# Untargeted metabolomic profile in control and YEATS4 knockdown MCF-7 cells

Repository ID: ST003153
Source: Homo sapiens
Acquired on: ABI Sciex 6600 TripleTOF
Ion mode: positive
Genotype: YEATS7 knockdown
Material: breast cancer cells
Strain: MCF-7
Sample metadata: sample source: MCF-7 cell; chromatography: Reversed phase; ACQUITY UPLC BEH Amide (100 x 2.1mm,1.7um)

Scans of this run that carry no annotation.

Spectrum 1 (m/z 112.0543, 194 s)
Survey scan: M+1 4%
mz <- c(95.027, 67.030, 112.052, 68.015, 69.049, 52.019, 42.034, 82.050, 94.046, 46.026, 71.026, 83.056, 103.975, 40.046, 42.929, 43.921, 47.960, 49.041, 50.033, 55.989, 57.067, 57.987, 69.967, 71.947, 72.928, 73.101, 77.052, 77.996, 79.874, 89.118, 97.019, 98.065)
int <- c(100, 42, 24, 19, 19, 14, 10, 10, 10, 5, 5, 5, 5, 4, 4, 4, 4, 4, 4, 4, 4, 4, 4, 4, 4, 4, 4, 4, 4, 4, 4, 4)

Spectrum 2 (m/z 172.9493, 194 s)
mz <- c(112.924, 118.068, 55.053, 95.029, 145.079, 146.067, 156.046, 42.034, 46.065, 59.063, 83.051, 91.058, 95.921, 96.867, 100.918, 128.056, 131.071, 143.063, 150.851, 154.907, 161.988, 43.983, 56.062, 56.970, 58.071, 116.079, 117.059, 117.855, 120.043, 121.905, 122.130, 123.041, 123.995, 126.988, 129.910, 130.067)
int <- c(100, 96, 30, 30, 30, 30, 30, 15, 15, 15, 15, 15, 15, 15, 15, 15, 15, 15, 15, 15, 15, 13, 13, 13, 13, 13, 13, 13, 13, 13, 13, 13, 13, 13, 13, 13)

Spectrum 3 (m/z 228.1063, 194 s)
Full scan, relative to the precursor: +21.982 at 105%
mz <- c(112.053, 94.044, 95.025)
int <- c(100, 5, 5)

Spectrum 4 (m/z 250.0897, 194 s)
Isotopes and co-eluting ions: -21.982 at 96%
mz <- c(98.976, 134.037, 101.062, 128.062, 43.017, 54.988, 83.887, 114.072, 137.069, 138.066, 148.121, 162.102, 168.079, 177.146, 190.978, 192.079, 194.998, 205.061, 245.748, 161.090, 161.845, 163.077, 164.111, 165.079, 165.838, 167.844, 170.089, 172.150, 173.901, 176.093, 179.786, 181.028, 181.141, 183.089, 185.204, 185.911)
int <- c(100, 48, 17, 17, 9, 9, 9, 9, 9, 9, 9, 9, 9, 9, 9, 9, 9, 9, 9, 7, 7, 7, 7, 7, 7, 7, 7, 7, 7, 7, 7, 7, 7, 7, 7, 7)

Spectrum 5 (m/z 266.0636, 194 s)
mz <- c(136.062, 137.066, 150.057, 100.042, 82.027, 122.068, 123.078, 148.065, 149.067, 176.059, 178.070, 179.072, 202.101, 218.102)
int <- c(100, 65, 34, 12, 8, 8, 8, 8, 8, 8, 8, 8, 8, 8)

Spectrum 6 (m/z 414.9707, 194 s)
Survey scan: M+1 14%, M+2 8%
mz <- c(256.975, 136.065, 214.958, 274.983, 279.102, 330.945, 52.927, 137.062, 150.050, 161.934, 177.062, 207.222, 235.110, 241.060, 257.996, 280.856, 295.081, 326.664, 333.150, 359.346, 375.100, 393.959, 406.297, 272.898, 278.806, 279.924, 281.752, 281.889, 284.881, 286.763, 286.935, 312.935, 313.925, 314.678, 314.942, 316.205)
int <- c(100, 28, 19, 19, 19, 19, 9, 9, 9, 9, 9, 9, 9, 9, 9, 9, 9, 9, 9, 9, 9, 9, 9, 8, 8, 8, 8, 8, 8, 8, 8, 8, 8, 8, 8, 8)

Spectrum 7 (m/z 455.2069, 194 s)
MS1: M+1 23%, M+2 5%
mz <- c(112.052, 372.947, 228.106, 312.927)
int <- c(100, 9, 6, 6)

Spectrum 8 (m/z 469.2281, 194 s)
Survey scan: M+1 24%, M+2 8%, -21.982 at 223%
mz <- c(469.226, 398.188, 112.052, 352.175, 60.060, 185.013, 380.174, 399.167, 40.978, 51.034, 89.043, 106.949, 123.885, 174.110, 184.081, 242.146, 265.014, 278.959, 281.137, 306.052, 327.144, 331.999, 332.993, 339.943, 342.865, 348.842, 360.703, 364.203, 405.094, 439.239, 451.216, 463.199, 56.946, 377.152, 379.185, 381.219)
int <- c(100, 31, 14, 8, 6, 6, 6, 6, 3, 3, 3, 3, 3, 3, 3, 3, 3, 3, 3, 3, 3, 3, 3, 3, 3, 3, 3, 3, 3, 3, 3, 3, 2, 2, 2, 2)

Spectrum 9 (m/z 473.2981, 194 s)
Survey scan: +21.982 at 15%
mz <- c(211.151, 256.972, 398.199, 469.214, 70.065, 178.916, 263.148, 342.196, 105.850, 183.158, 239.729, 243.054, 245.134, 260.939, 294.075, 352.173, 352.286, 360.196, 372.955, 422.740, 446.398, 359.151, 360.732, 360.933, 361.221, 361.435, 363.884, 364.004, 366.136, 367.865, 368.051, 368.784, 369.176, 374.039, 376.167, 378.723)
int <- c(100, 100, 100, 100, 67, 67, 67, 67, 33, 33, 33, 33, 33, 33, 33, 33, 33, 33, 33, 33, 33, 29, 29, 29, 29, 29, 29, 29, 29, 29, 29, 29, 29, 29, 29, 29)

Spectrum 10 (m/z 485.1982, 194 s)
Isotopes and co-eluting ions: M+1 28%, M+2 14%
mz <- c(485.199, 136.069, 211.157, 256.972, 263.150, 286.889, 292.068, 312.003, 314.894, 342.945, 383.015, 406.952, 409.886, 414.162, 440.975, 457.188, 467.191, 326.821, 326.956, 331.055, 332.066, 332.225, 332.878, 337.858, 340.166, 340.975, 342.129, 344.287, 370.089, 371.269, 371.786, 373.457, 373.705, 375.385, 381.117, 383.654)
int <- c(100, 19, 19, 19, 19, 19, 19, 19, 19, 19, 19, 19, 19, 19, 19, 19, 19, 16, 16, 16, 16, 16, 16, 16, 16, 16, 16, 16, 16, 16, 16, 16, 16, 16, 16, 16)

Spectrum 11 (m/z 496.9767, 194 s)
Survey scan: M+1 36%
mz <- c(256.970, 338.983, 414.975, 88.112, 116.981, 165.077, 169.965, 184.074, 210.780, 219.012, 221.910, 222.763, 228.947, 243.993, 251.848, 256.072, 261.130, 274.987, 284.201, 312.940, 343.094, 356.310, 373.838, 408.959, 418.900, 433.865, 452.880, 475.251, 485.220, 373.145, 373.379, 375.881, 376.309, 377.698, 379.399, 379.988)
int <- c(100, 100, 50, 25, 25, 25, 25, 25, 25, 25, 25, 25, 25, 25, 25, 25, 25, 25, 25, 25, 25, 25, 25, 25, 25, 25, 25, 25, 25, 21, 21, 21, 21, 21, 21, 21)

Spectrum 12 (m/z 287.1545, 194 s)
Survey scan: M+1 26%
mz <- c(60.059, 112.052, 65.883, 69.071, 98.979, 113.054, 128.954, 170.033, 197.011, 242.277, 179.797, 182.176, 193.101, 193.950, 197.165, 197.775, 198.094, 198.850, 205.009, 209.096, 210.249, 214.956, 217.867, 218.044, 220.107, 220.913, 223.225, 224.067, 224.908, 229.119, 230.244, 231.117, 234.804, 234.925, 236.822, 238.275)
int <- c(100, 100, 50, 50, 50, 50, 50, 50, 50, 50, 43, 43, 43, 43, 43, 43, 43, 43, 43, 43, 43, 43, 43, 43, 43, 43, 43, 43, 43, 43, 43, 43, 43, 43, 43, 43)

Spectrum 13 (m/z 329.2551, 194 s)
mz <- c(98.985, 60.056, 84.087, 114.093, 48.933, 53.996, 80.977, 114.958, 120.052, 131.131, 148.034, 156.069, 167.050, 174.994, 203.107, 225.083, 228.163, 256.966, 270.168, 278.103, 219.024, 220.142, 222.145, 223.800, 223.977, 225.285, 228.019, 229.032, 235.203, 236.208, 238.171, 238.990, 239.892, 240.123, 243.249, 254.083)
int <- c(100, 12, 12, 12, 6, 6, 6, 6, 6, 6, 6, 6, 6, 6, 6, 6, 6, 6, 6, 6, 5, 5, 5, 5, 5, 5, 5, 5, 5, 5, 5, 5, 5, 5, 5, 5)

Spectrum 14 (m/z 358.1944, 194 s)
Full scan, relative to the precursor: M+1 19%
mz <- c(256.977, 98.976, 214.956, 274.990, 341.108)
int <- c(100, 15, 11, 7, 7)

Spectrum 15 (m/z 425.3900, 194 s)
mz <- c(256.972, 97.067, 98.980, 138.832, 144.105, 146.008, 260.964, 295.941, 296.909, 297.701, 316.260, 342.698, 363.176, 368.016, 371.984, 374.444, 400.663, 283.084, 284.007, 284.260, 293.986, 294.179, 294.323, 295.677, 296.178, 297.936, 298.133, 311.160, 311.790, 312.309, 314.371, 315.933, 317.128, 319.093, 321.694, 322.951)
int <- c(100, 33, 33, 33, 33, 33, 33, 33, 33, 33, 33, 33, 33, 33, 33, 33, 33, 29, 29, 29, 29, 29, 29, 29, 29, 29, 29, 29, 29, 29, 29, 29, 29, 29, 29, 29)

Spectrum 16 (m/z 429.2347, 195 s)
mz <- c(99.101, 116.076, 193.797, 214.223, 217.053, 285.131, 327.014, 341.007, 282.900, 283.988, 286.014, 286.147, 287.163, 289.146, 290.881, 293.189, 294.253, 295.680, 296.229, 297.352, 298.123, 300.913, 302.158, 309.172, 312.162, 312.781, 313.154, 314.192, 316.930, 318.037, 318.777, 320.329, 323.087, 323.777, 324.189, 325.961)
int <- c(100, 100, 100, 100, 100, 100, 100, 100, 86, 86, 86, 86, 86, 86, 86, 86, 86, 86, 86, 86, 86, 86, 86, 86, 86, 86, 86, 86, 86, 86, 86, 86, 86, 86, 86, 86)

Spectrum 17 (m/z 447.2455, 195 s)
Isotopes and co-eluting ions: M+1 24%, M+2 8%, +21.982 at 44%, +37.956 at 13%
mz <- c(86.098, 287.151, 161.102, 85.102, 146.066, 157.135, 185.135, 98.062, 116.076, 137.084, 149.022, 174.071, 259.153, 274.184, 385.048)
int <- c(100, 15, 11, 7, 7, 7, 7, 4, 4, 4, 4, 4, 4, 4, 4)

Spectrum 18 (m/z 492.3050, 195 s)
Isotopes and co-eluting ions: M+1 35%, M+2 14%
mz <- c(86.099, 287.151, 185.128, 358.193, 157.142, 174.066, 96.034, 112.046, 146.069, 153.866, 161.100, 169.813, 170.104, 219.259, 259.162, 274.196, 302.977, 346.811, 365.846, 394.302, 447.108, 316.135, 318.095, 320.400, 321.954, 325.048, 335.334, 366.739, 369.297, 370.097, 373.324, 374.001, 381.391, 383.398, 386.776, 388.899)
int <- c(100, 64, 22, 16, 11, 11, 5, 5, 5, 5, 5, 5, 5, 5, 5, 5, 5, 5, 5, 5, 5, 5, 5, 5, 5, 5, 5, 5, 5, 5, 5, 5, 5, 5, 5, 5)

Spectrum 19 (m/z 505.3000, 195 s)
mz <- c(59.060, 42.032, 63.957, 76.995, 82.118, 90.966, 109.014, 112.978, 136.939, 142.024, 157.191, 195.949, 208.148, 214.141, 219.963, 252.717, 262.989, 265.090, 284.170, 317.814, 330.138, 338.988, 348.713, 349.020, 356.366, 363.929, 429.223, 453.005, 458.764, 460.493, 461.827, 479.726, 485.134, 490.084, 496.348, 330.886)
int <- c(100, 33, 33, 33, 33, 33, 33, 33, 33, 33, 33, 33, 33, 33, 33, 33, 33, 33, 33, 33, 33, 33, 33, 33, 33, 33, 33, 33, 33, 33, 33, 33, 33, 33, 33, 29)

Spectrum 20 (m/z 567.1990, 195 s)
mz <- c(507.193, 65.004, 174.068, 476.386, 564.744, 126.837, 133.087, 137.824, 156.867, 157.161, 161.818, 172.876, 182.215, 193.793, 194.016, 200.194, 231.799, 245.171, 263.134, 265.076, 271.992, 304.981, 314.346, 316.868, 319.251, 320.954, 321.110, 334.868, 404.311, 408.283, 436.301, 440.255, 456.767, 461.854, 467.863, 474.966)
int <- c(100, 40, 40, 40, 40, 20, 20, 20, 20, 20, 20, 20, 20, 20, 20, 20, 20, 20, 20, 20, 20, 20, 20, 20, 20, 20, 20, 20, 20, 20, 20, 20, 20, 20, 20, 20)

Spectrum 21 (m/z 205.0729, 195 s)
mz <- c(85.015, 58.996, 102.042, 76.024, 66.936, 81.058, 88.020, 116.023, 132.978, 187.027, 195.055, 141.170, 145.063, 146.094, 146.851, 147.086, 149.019, 149.984, 150.953, 153.859, 153.980, 155.802, 157.158, 157.902, 158.912, 159.100, 159.923, 161.098, 162.092, 163.990, 167.801, 178.220, 181.988, 185.217, 185.807, 186.024)
int <- c(100, 60, 60, 40, 20, 20, 20, 20, 20, 20, 20, 17, 17, 17, 17, 17, 17, 17, 17, 17, 17, 17, 17, 17, 17, 17, 17, 17, 17, 17, 17, 17, 17, 17, 17, 17)

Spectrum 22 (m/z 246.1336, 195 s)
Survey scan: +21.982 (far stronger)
mz <- c(85.102, 98.067, 103.061, 131.055, 83.026, 97.067, 98.975, 107.054, 110.070, 126.025, 136.067, 199.868, 200.136, 242.818, 165.099, 166.213, 166.926, 170.985, 172.032, 174.040, 175.122, 180.882, 187.995, 189.059, 191.074, 192.192, 195.201, 203.003, 204.172, 212.073, 213.750, 215.853, 220.255, 224.988, 225.277, 226.969)
int <- c(100, 100, 100, 100, 50, 50, 50, 50, 50, 50, 50, 50, 50, 50, 43, 43, 43, 43, 43, 43, 43, 43, 43, 43, 43, 43, 43, 43, 43, 43, 43, 43, 43, 43, 43, 43)

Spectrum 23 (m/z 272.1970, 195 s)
mz <- c(136.069, 75.028, 85.032, 95.089, 112.058, 172.953, 181.988, 78.897, 83.072, 98.979, 101.086, 116.937, 125.099, 133.935, 137.044, 153.022, 189.175, 198.933, 233.838, 165.846, 166.067, 167.117, 169.182, 169.840, 170.904, 171.035, 172.134, 173.144, 173.864, 174.812, 175.078, 175.878, 177.171, 179.929, 180.897, 188.925)
int <- c(100, 23, 23, 23, 23, 23, 23, 12, 12, 12, 12, 12, 12, 12, 12, 12, 12, 12, 12, 10, 10, 10, 10, 10, 10, 10, 10, 10, 10, 10, 10, 10, 10, 10, 10, 10)

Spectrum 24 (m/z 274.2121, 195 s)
mz <- c(85.032, 88.082, 95.088, 60.085, 98.978, 113.099, 232.923)
int <- c(100, 7, 7, 5, 5, 5, 5)

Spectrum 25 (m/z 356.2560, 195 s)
mz <- c(256.975, 85.029, 98.976, 204.038, 214.964, 287.911, 191.128, 198.967, 229.928, 297.073, 77.019, 86.070, 87.926, 103.040, 106.070, 111.042, 120.848, 121.998, 123.117, 127.078, 133.085, 135.126, 136.062, 139.040, 154.013, 159.955, 176.035, 194.902, 196.909, 201.131, 207.977, 219.180, 236.119, 237.844, 239.018, 247.058)
int <- c(100, 20, 20, 12, 12, 12, 8, 8, 8, 8, 4, 4, 4, 4, 4, 4, 4, 4, 4, 4, 4, 4, 4, 4, 4, 4, 4, 4, 4, 4, 4, 4, 4, 4, 4, 4)

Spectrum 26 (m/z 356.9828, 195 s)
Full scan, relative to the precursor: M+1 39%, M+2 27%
mz <- c(256.975, 257.974, 99.981, 214.958, 296.957, 40.950, 56.050, 63.086, 67.007, 87.044, 98.978, 112.052, 112.880, 137.822, 155.995, 167.046, 172.876, 191.116, 196.974, 235.932, 238.966, 240.997, 254.962, 255.194, 256.158, 257.841, 264.815, 269.019, 270.083, 274.943, 282.163, 284.142, 295.189, 297.963, 299.146, 305.180)
int <- c(100, 100, 67, 67, 67, 33, 33, 33, 33, 33, 33, 33, 33, 33, 33, 33, 33, 33, 33, 33, 33, 33, 33, 33, 33, 33, 33, 33, 33, 33, 33, 33, 33, 33, 33, 33)

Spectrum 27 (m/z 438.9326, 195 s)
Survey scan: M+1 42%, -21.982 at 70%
mz <- c(312.932, 330.937, 336.952, 339.141, 356.989, 394.945, 40.992, 80.040, 88.082, 115.097, 128.945, 166.933, 180.986, 188.109, 214.969, 226.834, 240.986, 253.750, 266.292, 268.876, 270.913, 272.012, 295.868, 296.950, 297.224, 302.928, 313.835, 315.755, 318.922, 334.827, 340.916, 350.900, 352.933, 353.318, 353.924, 357.932)
int <- c(100, 67, 67, 67, 67, 67, 33, 33, 33, 33, 33, 33, 33, 33, 33, 33, 33, 33, 33, 33, 33, 33, 33, 33, 33, 33, 33, 33, 33, 33, 33, 33, 33, 33, 33, 33)

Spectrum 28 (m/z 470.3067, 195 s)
mz <- c(44.051, 123.106, 155.016, 329.283, 441.344, 59.061, 62.058, 80.965, 85.884, 137.916, 144.173, 170.038, 175.147, 179.061, 184.083, 188.896, 212.917, 214.921, 227.120, 242.240, 243.872, 259.848, 274.072, 276.201, 286.935, 329.142, 330.758, 331.991, 332.852, 348.063, 356.899, 367.035, 367.261, 368.965, 373.925, 378.906)
int <- c(100, 100, 100, 100, 100, 50, 50, 50, 50, 50, 50, 50, 50, 50, 50, 50, 50, 50, 50, 50, 50, 50, 50, 50, 50, 50, 50, 50, 50, 50, 50, 50, 50, 50, 50, 50)

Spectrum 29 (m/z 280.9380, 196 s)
mz <- c(136.065, 150.033, 198.986, 97.904, 98.977, 103.917, 151.029, 180.969, 194.933, 220.962, 236.065, 253.973, 265.028, 178.058, 183.942, 184.900, 185.061, 187.828, 189.799, 190.202, 192.108, 195.869, 200.852, 201.987, 203.061, 203.859, 206.858, 207.088, 207.244, 210.208, 213.255, 216.972, 221.259, 252.062, 254.119, 254.868)
int <- c(100, 26, 26, 13, 13, 13, 13, 13, 13, 13, 13, 13, 13, 11, 11, 11, 11, 11, 11, 11, 11, 11, 11, 11, 11, 11, 11, 11, 11, 11, 11, 11, 11, 11, 11, 11)

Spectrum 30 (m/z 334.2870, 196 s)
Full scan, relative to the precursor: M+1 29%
mz <- c(84.082, 59.061, 60.060, 91.057, 98.977, 131.980, 147.088, 164.066, 174.027, 175.035, 183.237, 198.975, 211.846, 225.937, 232.930, 43.032, 229.025, 231.168, 231.786, 234.115, 240.140, 240.990, 241.117, 242.207, 243.056, 248.292, 250.167, 252.285, 253.072, 253.723, 255.312, 256.785, 260.059, 260.714, 261.255, 263.002)
int <- c(100, 33, 33, 33, 33, 33, 33, 33, 33, 33, 33, 33, 33, 33, 33, 29, 29, 29, 29, 29, 29, 29, 29, 29, 29, 29, 29, 29, 29, 29, 29, 29, 29, 29, 29, 29)

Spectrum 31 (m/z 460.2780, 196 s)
mz <- c(59.063, 116.073, 159.110, 256.968, 260.971, 295.958, 418.955, 42.035, 50.993, 56.008, 57.950, 97.886, 98.007, 109.918, 130.037, 133.090, 135.085, 141.996, 146.911, 152.822, 160.167, 216.209, 240.848, 247.918, 255.946, 270.924, 276.693, 277.117, 282.982, 292.047, 308.767, 312.922, 317.023, 340.023, 340.923, 349.653)
int <- c(100, 21, 21, 21, 21, 21, 21, 10, 10, 10, 10, 10, 10, 10, 10, 10, 10, 10, 10, 10, 10, 10, 10, 10, 10, 10, 10, 10, 10, 10, 10, 10, 10, 10, 10, 10)

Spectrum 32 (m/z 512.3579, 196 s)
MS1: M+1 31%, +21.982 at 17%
mz <- c(184.079, 104.111, 45.917, 86.100, 127.099, 257.258, 258.122, 259.060, 443.277, 489.704, 494.355, 57.068, 117.094, 153.018, 178.815, 187.191, 254.962, 256.016, 268.180, 273.900, 277.264, 278.180, 294.680, 298.159, 301.357, 310.310, 313.818, 345.226, 354.878, 363.141, 368.037, 403.088, 405.881, 410.962, 412.913, 430.887)
int <- c(100, 69, 35, 35, 35, 35, 35, 35, 35, 35, 35, 17, 17, 17, 17, 17, 17, 17, 17, 17, 17, 17, 17, 17, 17, 17, 17, 17, 17, 17, 17, 17, 17, 17, 17, 17)

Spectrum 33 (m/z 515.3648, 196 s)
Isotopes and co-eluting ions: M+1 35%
mz <- c(136.069, 143.022, 147.081, 184.079, 186.085, 211.995, 240.240, 417.891, 480.341, 141.006, 155.164, 166.030, 203.039, 210.826, 211.214, 213.065, 214.931, 231.104, 249.871, 256.977, 265.119, 268.240, 271.123, 272.736, 280.075, 285.261, 302.781, 318.009, 391.856, 392.680, 392.902, 396.275, 409.922, 414.974, 422.731, 430.887)
int <- c(100, 67, 67, 67, 67, 67, 67, 67, 67, 33, 33, 33, 33, 33, 33, 33, 33, 33, 33, 33, 33, 33, 33, 33, 33, 33, 33, 33, 33, 33, 33, 33, 33, 33, 33, 33)

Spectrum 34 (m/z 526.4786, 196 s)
mz <- c(526.479, 89.059, 104.115, 105.889, 106.968, 128.169, 133.085, 136.072, 144.105, 155.918, 184.079, 196.814, 219.205, 221.927, 241.032, 277.765, 284.220, 296.361, 303.784, 309.152, 310.686, 326.966, 327.215, 336.900, 343.036, 356.657, 357.940, 366.838, 369.732, 372.871, 379.875, 384.854, 389.262, 391.163, 397.451, 398.129)
int <- c(100, 27, 13, 13, 13, 13, 13, 13, 13, 13, 13, 13, 13, 13, 13, 13, 13, 13, 13, 13, 13, 13, 13, 13, 13, 13, 13, 13, 13, 13, 13, 13, 13, 13, 13, 13)

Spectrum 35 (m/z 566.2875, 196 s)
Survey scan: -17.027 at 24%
mz <- c(54.080, 48.952, 71.892, 79.087, 120.084, 128.156, 136.064, 145.173, 149.080, 155.040, 159.091, 162.909, 179.808, 184.106, 196.242, 215.102, 219.821, 236.964, 246.153, 262.112, 265.927, 305.985, 309.034, 343.885, 355.954, 404.845, 422.399, 430.499, 436.151, 448.684, 453.247, 457.040, 467.270, 468.173, 468.437, 486.974)
int <- c(100, 50, 50, 50, 50, 50, 50, 50, 50, 50, 50, 50, 50, 50, 50, 50, 50, 50, 50, 50, 50, 50, 50, 50, 50, 50, 50, 50, 50, 50, 50, 50, 50, 50, 50, 50)

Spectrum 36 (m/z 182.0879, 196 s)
mz <- c(98.977, 99.985, 83.000, 137.049, 54.991, 71.954, 111.007, 101.010, 141.048, 46.065, 52.903, 56.966, 58.951, 81.020, 92.047, 95.052, 97.060, 102.087, 110.039, 120.020, 139.128)
int <- c(100, 33, 21, 17, 13, 13, 13, 9, 9, 4, 4, 4, 4, 4, 4, 4, 4, 4, 4, 4, 4)

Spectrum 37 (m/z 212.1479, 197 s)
mz <- c(98.977, 98.076, 45.033, 94.067, 99.981, 42.035, 54.985, 81.072, 83.001, 101.010, 107.051, 111.011, 119.055, 153.086, 154.060, 167.995, 144.996, 149.101, 150.036, 151.897, 152.064, 152.923, 155.045, 156.104, 158.820, 160.204, 162.805, 163.949, 164.208, 164.889, 164.998, 165.898, 167.060, 176.078, 177.816, 179.082)
int <- c(100, 75, 50, 50, 50, 25, 25, 25, 25, 25, 25, 25, 25, 25, 25, 25, 21, 21, 21, 21, 21, 21, 21, 21, 21, 21, 21, 21, 21, 21, 21, 21, 21, 21, 21, 21)

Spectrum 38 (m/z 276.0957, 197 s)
mz <- c(98.980, 89.100, 132.016, 136.088, 155.133, 53.952, 64.089, 95.092, 120.090, 123.044, 133.019, 135.085, 139.998, 148.107, 152.060, 154.105, 170.067, 182.994, 213.124, 231.129, 234.188, 157.106, 157.962, 158.979, 159.121, 160.113, 162.952, 170.194, 171.077, 172.885, 174.051, 174.959, 175.128, 175.938, 181.215, 185.038)
int <- c(100, 50, 50, 50, 50, 25, 25, 25, 25, 25, 25, 25, 25, 25, 25, 25, 25, 25, 25, 25, 25, 21, 21, 21, 21, 21, 21, 21, 21, 21, 21, 21, 21, 21, 21, 21)

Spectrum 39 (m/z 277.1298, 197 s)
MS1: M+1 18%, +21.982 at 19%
mz <- c(98.977, 120.083, 76.040, 84.046, 157.050, 228.171, 60.045, 86.009, 87.999, 96.019, 102.970, 107.059, 110.970, 115.846, 123.058, 140.021, 149.032, 166.099, 185.051, 207.951, 214.110, 224.259, 243.034, 178.785, 178.969, 179.084, 181.058, 183.847, 186.031, 187.862, 190.014, 190.821, 193.125, 194.922, 197.094, 205.949)
int <- c(100, 82, 65, 65, 49, 33, 16, 16, 16, 16, 16, 16, 16, 16, 16, 16, 16, 16, 16, 16, 16, 16, 16, 14, 14, 14, 14, 14, 14, 14, 14, 14, 14, 14, 14, 14)

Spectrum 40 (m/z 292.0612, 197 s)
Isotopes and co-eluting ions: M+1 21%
mz <- c(223.981, 80.946, 95.089, 98.980, 146.003, 152.045, 209.824, 212.149, 250.995, 270.029, 192.861, 195.990, 196.983, 197.775, 202.085, 203.049, 203.161, 205.915, 207.198, 208.012, 211.026, 213.091, 214.172, 214.785, 214.962, 217.017, 219.074, 220.207, 221.151, 221.874, 230.216, 230.792, 231.957, 232.893, 234.277, 244.041)
int <- c(100, 50, 50, 50, 50, 50, 50, 50, 50, 50, 43, 43, 43, 43, 43, 43, 43, 43, 43, 43, 43, 43, 43, 43, 43, 43, 43, 43, 43, 43, 43, 43, 43, 43, 43, 43)
